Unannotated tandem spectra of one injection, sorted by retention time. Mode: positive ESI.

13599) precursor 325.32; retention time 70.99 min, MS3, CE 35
95.0110 8
96.8244 6
109.1213 7
142.6387 7
149.1624 8
151.5434 5
153.1319 10
163.1556 10
165.2346 10
169.1084 17
171.3389 11
183.7982 10
185.2945 6
195.0568 3
196.8833 4
203.1925 3
211.1432 16
223.3044 7
239.0592 21
247.1816 34
249.3089 7
269.2418 15
289.4977 5
296.9864 22
307.3555 100

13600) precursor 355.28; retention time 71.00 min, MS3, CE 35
124.6798 3
130.7168 5
145.2047 2
188.9640 5
219.1986 3
225.4295 6
258.9999 3
297.3226 5
337.2886 100

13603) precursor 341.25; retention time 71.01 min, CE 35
125.1284 1
135.0863 1
149.0051 1
154.2019 2
175.1267 1
187.0134 3
191.2470 1
211.0106 2
217.1786 1
247.2462 5
255.2296 2
270.9006 1
294.2626 1
295.2970 2
305.1055 3
305.7337 1
312.8024 1
323.3545 100

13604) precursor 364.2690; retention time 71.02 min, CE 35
110.9756 4
127.1132 8
130.9558 7
141.0561 10
147.0273 6
153.1931 8
155.0707 7
156.8864 11
165.0351 10
168.8040 6
183.2194 6
184.8902 10
189.2276 17
203.1129 25
214.9866 25
217.1643 4
257.2355 6
264.2027 7
277.1539 8
287.0073 10
295.1818 20
305.1972 50
328.0269 4
329.2284 24
330.2161 11
333.0001 20
346.2171 100
347.2563 15

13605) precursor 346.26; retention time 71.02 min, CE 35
127.1695 10
149.1071 12
165.1399 11
181.1947 9
187.1841 11
227.2269 24
235.2845 11
241.0521 23
243.2446 31
249.2802 11
251.1771 24
253.2122 14
256.2860 22
260.7504 13
269.3220 8
275.3377 42
276.2780 13
279.2591 23
287.9228 10
289.3369 14
293.3668 19
297.1341 51
310.2715 21
310.9891 36
315.3119 22
326.1129 11
328.1243 100
329.1473 62

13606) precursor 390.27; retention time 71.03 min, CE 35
164.9902 6
182.0014 13
249.0649 3
260.3096 7
269.2694 4
282.3243 2
299.2122 14
310.9193 6
315.9558 7
323.0769 6
325.1485 3
330.2694 9
337.2487 15
341.2927 100
346.3699 7
354.7402 23
355.3881 43
358.6892 19
372.2286 4
373.0002 30

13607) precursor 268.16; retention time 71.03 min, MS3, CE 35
166.0755 1
212.0599 100
252.2000 7

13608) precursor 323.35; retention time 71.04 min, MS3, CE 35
107.0943 10
118.9565 2
122.7067 3
135.1772 10
137.0089 4
148.8189 4
151.2115 9
155.3816 6
167.1519 7
169.0439 16
173.3132 4
175.0388 8
183.1640 33
197.2899 7
209.1421 3
225.1579 6
227.2391 7
235.0547 9
237.0893 6
245.4021 8
247.3058 22
253.2478 6
265.3595 3
278.7245 8
281.4149 5
287.3459 22
303.3772 15
305.2338 100

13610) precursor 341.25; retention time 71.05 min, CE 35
108.9270 1
134.9876 1
168.9415 2
175.1122 2
183.1184 1
207.0032 2
225.0949 1
241.1193 1
244.9699 1
247.1234 3
253.2853 1
257.3052 1
259.0873 1
263.0089 1
267.2704 2
271.1542 1
285.3179 1
292.0337 1
295.0955 2
299.0471 2
300.0836 1
305.2427 3
313.0768 2
323.2523 100

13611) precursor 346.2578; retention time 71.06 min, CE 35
113.1052 26
122.9641 14
124.9371 13
141.0696 20
169.1667 14
183.1905 12
197.2303 21
211.2216 13
212.8358 10
218.1699 13
225.0899 21
232.2508 27
235.1515 43
241.1178 34
251.0245 19
252.9923 27
275.2652 81
279.2312 68
286.2187 34
293.2614 89
297.0883 52
299.7383 18
303.1194 11
310.1524 20
311.1531 26
318.2582 10
328.1826 86
329.0197 100

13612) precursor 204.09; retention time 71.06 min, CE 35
84.0291 2
95.9505 10
96.8767 2
99.0252 1
110.0445 2
113.9407 58
122.1256 1
125.9305 48
126.9961 7
138.0408 26
143.9005 100
145.0635 9
150.0175 8
155.9606 22
162.0947 5
162.9532 2
167.9268 92
174.0524 3
186.0845 44
187.0768 2

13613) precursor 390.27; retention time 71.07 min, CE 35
135.1207 2
167.9140 2
183.1778 2
219.0726 4
249.2959 4
258.2014 5
287.2232 2
289.7031 10
330.1284 3
332.1579 4
336.2389 3
336.9583 4
341.2418 100
348.8572 18
355.2728 75
356.2647 2
359.2362 18
362.9902 4
372.9521 75

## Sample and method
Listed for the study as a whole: food metagenome, blank sample
Mass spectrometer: LTQ-FT (Thermo Fisher Scientific)
Sample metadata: organism: food metagenome; food: Lactic acid bacteria beverages
Project: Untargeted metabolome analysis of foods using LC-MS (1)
